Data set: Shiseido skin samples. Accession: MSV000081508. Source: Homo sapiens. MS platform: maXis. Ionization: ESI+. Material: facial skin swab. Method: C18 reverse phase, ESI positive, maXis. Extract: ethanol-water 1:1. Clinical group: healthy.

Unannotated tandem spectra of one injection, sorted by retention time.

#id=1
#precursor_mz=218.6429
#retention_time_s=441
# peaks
• 167.0211 100
• 217.1047 88
• 149.0138 70
• 174.9493 46
• 135.1144 41
• 132.0433 36
• 153.1256 34
• 131.0038 30
• 109.1006 26
• 185.0334 24
• 139.1118 22
• 216.1313 22
• 198.1407 22
• 135.1441 19
• 207.1289 15
• 183.1700 15
• 123.1146 8
• 142.1338 6

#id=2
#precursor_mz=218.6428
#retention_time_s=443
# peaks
• 167.0225 100
• 217.1029 71
• 185.0335 35
• 149.0157 32
• 116.0015 31
• 197.1076 25
• 190.1362 20
• 216.1340 19
• 131.0064 15
• 121.0959 9

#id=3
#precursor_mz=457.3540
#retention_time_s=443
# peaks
• 455.3312 100
• 129.0543 56
• 193.9468 53
• 423.1958 51
• 378.8145 41
• 337.1760 37
• 171.0043 37
• 213.8988 35
• 269.2465 31
• 358.8407 28
• 440.8047 28
• 301.1324 25
• 233.0766 24
• 412.8350 23
• 356.8173 20
• 375.1833 14
• 452.2259 12
• 312.2867 7

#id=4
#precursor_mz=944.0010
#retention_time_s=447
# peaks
• 943.9908 100
• 940.6350 17
• 736.7127 15
• 942.0857 12
• 394.7036 11
• 754.1531 11
• 642.9097 10
• 564.3323 10
• 688.7163 9
• 916.7318 9
• 844.5116 9
• 384.8371 9
• 392.8494 8
• 783.4293 8
• 941.7083 8
• 802.2695 8
• 941.6148 8
• 451.4919 7

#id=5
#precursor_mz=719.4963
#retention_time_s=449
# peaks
• 719.4931 100
• 713.6637 2
• 304.8815 2
• 311.2913 2
• 463.2537 2
• 434.7850 2
• 676.7120 2
• 177.1102 2
• 717.4521 2
• 569.3150 2
• 625.3438 1
• 704.7011 1
• 291.0777 1
• 715.4498 1
• 669.2180 1
• 355.8279 1
• 695.4339 1
• 660.7568 1

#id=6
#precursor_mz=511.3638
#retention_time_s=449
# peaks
• 511.3615 100
• 507.4895 6
• 373.1966 4
• 309.2835 4
• 439.9248 4
• 370.2563 4
• 184.1307 4
• 245.9409 3
• 332.1555 3
• 256.1567 3
• 367.2202 3
• 433.8129 3
• 273.2000 3
• 167.1068 3
• 508.8915 3
• 486.9746 2
• 509.3347 2
• 454.9334 2

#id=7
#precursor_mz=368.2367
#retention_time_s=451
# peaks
• 368.2318 100
• 283.2667 45
• 321.1260 31
• 324.2019 23
• 218.0981 22
• 346.7262 22
• 183.0786 20
• 189.0401 15
• 263.0772 15
• 233.0691 15
• 306.2791 14
• 181.1945 14
• 286.0868 14
• 219.0526 13
• 295.2633 13
• 342.8794 13
• 248.9621 11
• 343.9961 10

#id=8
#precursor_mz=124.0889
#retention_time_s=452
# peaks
• 124.0891 100
• 124.1253 14
• 124.1545 13
• 124.0338 11
• 123.9674 8
• 123.0907 5

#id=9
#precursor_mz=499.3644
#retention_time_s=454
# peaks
• 499.3586 100
• 497.3460 5
• 299.2234 3
• 488.2940 3
• 223.0226 2
• 215.1448 2
• 446.8531 2
• 304.8549 2
• 369.8049 2
• 454.9306 2
• 339.8682 2
• 277.1787 2
• 414.2729 2
• 302.8882 2
• 481.8000 2
• 161.0887 2
• 205.0425 2
• 441.2114 1

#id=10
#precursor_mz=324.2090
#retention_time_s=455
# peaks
• 283.2681 100
• 324.2123 93
• 251.0792 60
• 277.0973 50
• 152.0595 46
• 285.2748 34
• 252.0849 32
• 233.0704 31
• 279.1010 29
• 214.8541 27
• 308.8989 25
• 297.2761 20
• 286.1626 16
• 311.3199 15
• 281.2519 11
• 279.2631 9

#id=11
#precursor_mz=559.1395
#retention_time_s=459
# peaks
• 557.4017 100
• 196.0780 73
• 367.3259 65
• 526.0834 63
• 251.0738 61
• 245.1358 60
• 501.3680 58
• 319.2583 58
• 282.0238 57
• 177.1034 54
• 123.0457 51
• 416.3414 49
• 557.4767 46
• 525.2914 43
• 267.2342 42
• 526.8227 42
• 556.4796 42
• 296.2960 41

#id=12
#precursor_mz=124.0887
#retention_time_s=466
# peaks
• 124.0864 100
• 124.0354 12
• 123.1003 10
• 123.0918 7

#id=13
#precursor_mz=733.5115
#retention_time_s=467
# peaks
• 733.5060 100
• 731.4891 4
• 365.2395 2
• 101.0705 2
• 296.1750 2
• 360.8820 2
• 456.3004 2
• 730.4855 2
• 694.0707 2
• 312.3086 2
• 187.1470 2
• 507.2699 2
• 729.5764 2
• 602.7361 2
• 657.3934 2
• 379.2045 2
• 221.0675 1
• 363.3656 1

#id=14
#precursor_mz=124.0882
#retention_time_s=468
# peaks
• 124.0877 100
• 108.0437 10

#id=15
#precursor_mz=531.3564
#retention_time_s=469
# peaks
• 531.3494 100
• 529.4104 60
• 529.3621 11
• 89.0596 10
• 506.8248 10
• 133.0907 8
• 498.9868 7
• 254.1553 7
• 109.1006 6
• 297.2751 5
• 507.5077 5
• 528.3451 5
• 238.9108 5
• 325.1271 5
• 488.8015 5
• 519.0178 5
• 311.2891 5
• 525.3159 5

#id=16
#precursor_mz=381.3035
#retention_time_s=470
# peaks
• 381.2997 100
• 185.0168 19
• 140.9815 14
• 247.0303 14
• 161.1275 14
• 262.9192 13
• 157.0840 13
• 363.3016 12
• 147.1128 12
• 371.2002 6
• 147.0803 5

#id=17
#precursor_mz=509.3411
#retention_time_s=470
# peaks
• 374.8537 100
• 158.0875 89
• 311.2872 77
• 109.0971 76
• 416.7128 76
• 434.3307 75
• 435.0982 75
• 233.0690 71
• 285.3490 69
• 498.3522 69
• 127.1100 63
• 199.0912 62
• 461.8032 62
• 506.8227 62
• 89.0616 58
• 183.0967 56
• 459.1402 52
• 507.3445 52

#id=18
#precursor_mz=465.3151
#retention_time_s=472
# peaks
• 197.0768 100
• 459.3037 99
• 280.9340 82
• 419.2040 77
• 151.1169 66
• 418.3857 64
• 419.3841 64
• 463.2360 64
• 445.4401 63
• 388.3570 62
• 407.3420 62
• 250.1839 57
• 187.1516 52
• 447.8471 51
• 321.2431 50
• 446.8532 45
• 312.2970 25
• 459.8230 13

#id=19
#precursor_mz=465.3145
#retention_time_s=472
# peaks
• 465.3170 100
• 386.7892 15
• 125.1310 11
• 221.0548 11
• 449.3412 11
• 123.1212 11
• 302.2603 11
• 181.0822 9
• 191.1259 9
• 382.8257 9
• 350.3978 8
• 352.8782 8
• 159.1164 8
• 445.3600 8
• 307.2991 8
• 187.1467 7
• 312.8008 7
• 360.7814 7

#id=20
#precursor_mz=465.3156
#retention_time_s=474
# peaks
• 237.0009 100
• 361.3449 99
• 400.8408 98
• 221.1160 77
• 462.3188 67
• 437.1700 57
• 376.8227 49
• 311.2697 13

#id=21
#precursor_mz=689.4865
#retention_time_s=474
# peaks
• 689.4825 100
• 687.4644 79
• 444.7792 5
• 343.8779 5
• 687.5678 4
• 687.9432 4
• 283.2619 3
• 686.2325 3
• 543.3386 3
• 201.1266 3
• 487.2715 3
• 365.3452 2
• 321.1188 2
• 505.3735 2
• 517.3178 2
• 664.4365 2
• 506.2451 2
• 685.5722 2

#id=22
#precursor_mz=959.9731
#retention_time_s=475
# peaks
• 560.3054 100
• 660.9562 98
• 878.6287 91
• 646.7361 89
• 282.1667 87
• 720.6867 81
• 921.6426 81
• 904.6128 80
• 781.4981 73
• 813.5690 73
• 791.2457 72
• 805.5409 71
• 933.0825 69
• 945.4323 55
• 865.6273 51
• 198.2084 45
• 226.0442 45
• 775.5552 44

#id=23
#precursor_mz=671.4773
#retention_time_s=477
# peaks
• 671.4705 100
• 293.1439 5
• 669.9512 4
• 407.2884 4
• 582.3863 4
• 654.4970 4
• 669.8795 3
• 451.3533 3
• 241.1088 3
• 263.2375 3
• 415.2424 3
• 283.2940 3
• 488.7859 3
• 177.1138 3
• 404.8079 3
• 496.9850 3
• 648.8854 3
• 560.6714 3

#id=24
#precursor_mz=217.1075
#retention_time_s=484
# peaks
• 217.1078 100
• 163.1256 16
• 194.9813 12
• 190.0919 10
• 200.9266 9
• 157.1978 4

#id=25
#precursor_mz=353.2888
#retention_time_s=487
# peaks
• 331.3030 100
• 102.0559 48
• 245.0892 41
• 155.0225 39
• 225.0992 35
• 333.3112 35
• 310.8981 34
• 349.3057 31
• 351.3320 25
• 285.0994 22
• 278.9085 21
• 101.0582 15

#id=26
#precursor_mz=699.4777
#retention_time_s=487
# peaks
• 699.4811 100
• 311.2965 30
• 697.4842 30
• 563.3861 26
• 309.2800 22
• 371.2295 19
• 157.1429 18
• 392.7280 17
• 659.2673 16
• 312.2910 15
• 621.7602 14
• 547.4356 13
• 685.3923 13
• 529.3356 13
• 431.2818 12
• 658.1088 12
• 413.1871 12
• 559.3796 11

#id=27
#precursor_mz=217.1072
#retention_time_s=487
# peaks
• 217.1058 100
• 217.2502 3

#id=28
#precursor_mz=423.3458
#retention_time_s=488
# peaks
• 423.3456 100
• 378.8664 15
• 252.1398 13
• 421.2628 10
• 360.8537 10
• 312.8766 9
• 240.9573 7
• 350.9955 5
• 358.9256 5
• 371.8261 5
• 376.8874 4
• 390.8011 3

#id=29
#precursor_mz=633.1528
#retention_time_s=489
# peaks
• 633.1546 100
• 631.4121 21
• 631.5653 11
• 305.2428 10
• 344.8469 9
• 355.0740 9
• 426.2579 7
• 499.8720 7
• 169.1209 7
• 630.5423 7
• 549.6990 7
• 307.2635 6
• 517.9856 6
• 553.1298 6
• 596.9276 6
• 493.3473 6
• 539.3093 5
• 623.9221 5

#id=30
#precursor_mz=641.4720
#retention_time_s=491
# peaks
• 400.3134 100
• 312.2981 97
• 443.3390 95
• 99.0450 94
• 80.9493 90
• 239.1962 83
• 587.4438 83
• 357.1750 80
• 250.9836 74
• 167.0899 72
• 503.3284 71
• 548.8348 71
• 199.1754 69
• 175.1431 67
• 460.8062 67
• 340.8784 61
• 305.1592 59
• 569.3088 59

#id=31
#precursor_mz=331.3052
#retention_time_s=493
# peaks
• 331.3034 100
• 313.2850 53
• 113.0824 38
• 79.0246 38
• 302.8232 37
• 301.1491 29
• 162.9088 25
• 121.0664 20
• 302.7946 19
• 293.2690 18
• 128.0414 4

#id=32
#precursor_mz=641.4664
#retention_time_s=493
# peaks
• 641.4571 100
• 430.7674 4
• 567.1307 3
• 339.3176 3
• 442.7927 3
• 317.8948 3
• 639.4393 3
• 171.1385 3
• 639.3977 3
• 310.1006 2
• 609.3691 2
• 254.1430 2
• 311.2983 2
• 340.1803 2
• 353.2853 2
• 177.1641 2
• 182.0799 2
• 308.2393 2

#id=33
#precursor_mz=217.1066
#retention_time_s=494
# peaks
• 217.1028 100
• 179.1322 13
• 200.9185 1

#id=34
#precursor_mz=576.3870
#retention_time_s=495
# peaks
• 576.3798 100
• 539.7292 11
• 277.0926 10
• 514.7493 10
• 163.1155 9
• 405.0355 9
• 342.3426 8
• 133.0851 8
• 556.4344 8
• 322.8690 8
• 510.7685 8
• 512.7543 8
• 554.6545 7
• 461.8368 7
• 559.7744 7
• 566.1619 7
• 301.2272 5
• 573.4611 5

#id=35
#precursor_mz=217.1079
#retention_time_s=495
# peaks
• 217.1057 100
• 200.9320 12
• 133.1004 6
• 155.9917 6

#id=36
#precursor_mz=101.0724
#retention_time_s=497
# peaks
• 101.0702 100
• 100.0386 15

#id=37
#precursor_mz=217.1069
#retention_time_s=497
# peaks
• 217.1050 100
• 200.9247 11
• 170.0536 2

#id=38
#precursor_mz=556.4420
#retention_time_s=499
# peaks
• 556.4363 100
• 554.4180 16
• 490.7827 14
• 553.4230 13
• 554.0970 13
• 364.2449 13
• 103.0744 13
• 306.7661 11
• 554.8920 11
• 536.7593 11
• 308.2230 10
• 553.3483 10
• 530.9754 10
• 486.1902 10
• 142.0876 10
• 430.2533 9
• 234.1912 9
• 495.7698 9

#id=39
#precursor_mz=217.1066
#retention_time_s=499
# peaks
• 217.1047 100
• 151.9399 10
• 157.9740 10
• 171.0283 9
• 175.1196 7
• 200.9207 7
• 80.9484 5
• 198.9955 4

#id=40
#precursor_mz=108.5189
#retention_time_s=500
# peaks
• 108.5198 100

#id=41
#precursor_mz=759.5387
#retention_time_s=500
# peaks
• 757.5105 100
• 613.3359 23
• 748.3441 21
• 223.0620 19
• 518.3203 18
• 757.6411 17
• 159.1322 16
• 511.0363 16
• 693.4847 15
• 472.1922 15
• 185.0121 15
• 541.3955 15
• 299.2882 14
• 301.8855 14
• 524.1267 13
• 278.9033 13
• 107.9653 12
• 283.2578 11

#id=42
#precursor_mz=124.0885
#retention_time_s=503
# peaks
• 124.0881 100
• 123.0909 6

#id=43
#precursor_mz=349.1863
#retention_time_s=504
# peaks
• 219.9937 100
• 347.1880 95
• 347.2831 92
• 331.8804 83

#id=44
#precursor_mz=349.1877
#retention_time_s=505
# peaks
• 349.1845 100
• 320.8944 14
• 275.1857 13
• 162.9017 12
• 347.2868 10
• 187.0110 9

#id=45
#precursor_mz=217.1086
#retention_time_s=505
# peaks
• 200.9333 100
• 178.1031 94

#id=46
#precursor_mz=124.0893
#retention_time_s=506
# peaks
• 124.0884 100
• 107.0639 4
• 83.0639 3

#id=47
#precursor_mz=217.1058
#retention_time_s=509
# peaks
• 217.1052 100
• 216.1982 9
• 217.1737 8
• 216.1286 8

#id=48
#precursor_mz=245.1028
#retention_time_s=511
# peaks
• 245.0989 100
• 90.9775 20
• 148.0915 8
• 226.2194 8

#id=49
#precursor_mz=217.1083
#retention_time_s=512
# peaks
• 217.1064 100
• 200.9295 13
• 138.1325 13
• 82.9444 12
• 91.9163 11
• 177.1027 7

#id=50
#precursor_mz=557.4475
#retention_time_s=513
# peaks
• 557.4401 100
• 298.2632 22
• 423.2315 22
• 303.9475 20
• 554.4225 20
• 204.1822 19
• 445.0063 19
• 444.7622 18
• 555.4440 17
• 362.8753 16
• 207.0318 16
• 555.5340 16
• 342.7821 15
• 283.2246 15
• 553.3610 15
• 340.7821 15
• 522.7632 15
• 283.2563 14

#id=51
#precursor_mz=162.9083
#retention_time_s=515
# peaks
• 162.9068 100
• 121.0773 71
• 149.9945 7

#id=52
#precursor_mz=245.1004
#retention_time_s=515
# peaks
• 245.0971 100
• 218.1299 23
• 184.8929 16
• 142.0768 16
• 243.1224 14
• 124.0881 9

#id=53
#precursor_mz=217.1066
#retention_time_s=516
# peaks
• 200.9771 100

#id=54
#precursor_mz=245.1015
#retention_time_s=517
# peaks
• 245.0996 100
• 114.0534 38
• 238.9144 27
• 197.9866 25
• 107.9667 24
• 217.1377 21
• 126.8910 5

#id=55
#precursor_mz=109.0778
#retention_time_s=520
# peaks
• 109.0762 100
• 109.1139 24

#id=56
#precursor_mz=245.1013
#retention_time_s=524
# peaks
• 245.1006 100
• 210.1574 22
• 158.9630 22
• 177.8427 4
• 233.0624 4

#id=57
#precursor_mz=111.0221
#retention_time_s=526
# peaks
• 87.8836 100

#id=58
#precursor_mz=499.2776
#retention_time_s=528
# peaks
• 499.2726 100
• 162.9072 12
• 470.6934 8
• 497.3813 7
• 390.8672 7
• 294.9435 6
• 292.8855 6
• 340.8796 6
• 458.0095 6
• 429.1624 6
• 235.0399 6
• 350.8073 6
• 164.9077 5
• 497.2623 5
• 497.4270 4
• 467.2107 4
• 400.8315 3
• 356.8925 3

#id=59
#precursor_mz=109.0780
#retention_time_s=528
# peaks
• 109.0763 100
• 88.9163 2

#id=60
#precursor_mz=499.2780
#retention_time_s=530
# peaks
• 499.2741 100
• 300.8926 22
• 266.2658 21
• 250.0031 18
• 451.8365 14
• 496.3072 13
• 493.3904 13
• 344.8544 12
• 420.8123 12
• 368.8683 12
• 181.9218 11
• 362.8658 10
• 462.7777 10
• 497.3966 9
• 439.0944 5

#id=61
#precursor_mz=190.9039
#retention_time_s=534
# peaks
• 149.9268 100
• 149.1097 67
• 151.9474 65
• 138.9051 60
• 151.1113 44

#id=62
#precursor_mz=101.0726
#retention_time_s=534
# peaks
• 101.0716 100
• 101.0880 15

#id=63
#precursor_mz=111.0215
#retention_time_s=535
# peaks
• 111.0185 100
• 93.9471 72

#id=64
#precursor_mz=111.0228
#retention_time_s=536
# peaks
• 100.0163 100

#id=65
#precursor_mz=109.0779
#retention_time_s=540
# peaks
• 109.0779 100
• 107.0809 21
• 93.0686 16

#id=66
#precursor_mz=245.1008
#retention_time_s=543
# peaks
• 245.0973 100
• 176.0925 27
• 184.8914 23
• 226.1398 18
• 107.9629 5

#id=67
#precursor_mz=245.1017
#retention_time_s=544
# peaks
• 236.6263 100

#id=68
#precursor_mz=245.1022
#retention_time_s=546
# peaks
• 245.1022 100
• 189.0833 18
• 116.0470 16
• 200.8477 13
• 158.9640 13
• 90.9731 11
• 161.1096 9
• 187.1235 7
• 107.9665 3

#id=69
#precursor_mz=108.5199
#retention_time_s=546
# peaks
• 108.0802 100

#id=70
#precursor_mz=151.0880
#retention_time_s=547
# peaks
• 151.0848 100
• 82.9451 26

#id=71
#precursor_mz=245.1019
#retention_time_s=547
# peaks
• 245.1006 100
• 228.1133 38
• 124.0853 26
• 172.0328 17
• 203.2158 13

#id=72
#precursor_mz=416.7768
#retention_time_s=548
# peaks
• 400.8098 100
• 322.8676 96
• 300.8858 85
• 370.8033 76
• 107.9700 73
• 339.8689 67
• 372.8456 53
• 343.2340 50
• 349.1813 46
• 284.8184 42
• 82.9571 40
• 301.8807 26
• 398.8174 16

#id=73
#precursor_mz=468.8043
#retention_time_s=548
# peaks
• 90.9731 100
• 467.2724 72
• 299.9234 66
• 362.8266 47
• 422.8001 47
• 466.3401 42
• 363.8210 41
• 133.0854 40
• 331.8491 40
• 252.8764 39
• 421.7935 35
• 284.8066 33
• 329.1613 33
• 403.8084 31
• 420.8183 27
• 420.7793 23
• 425.8133 18
• 433.3787 17

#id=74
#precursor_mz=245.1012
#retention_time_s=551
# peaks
• 245.1017 100
• 107.9673 20
• 178.0558 11
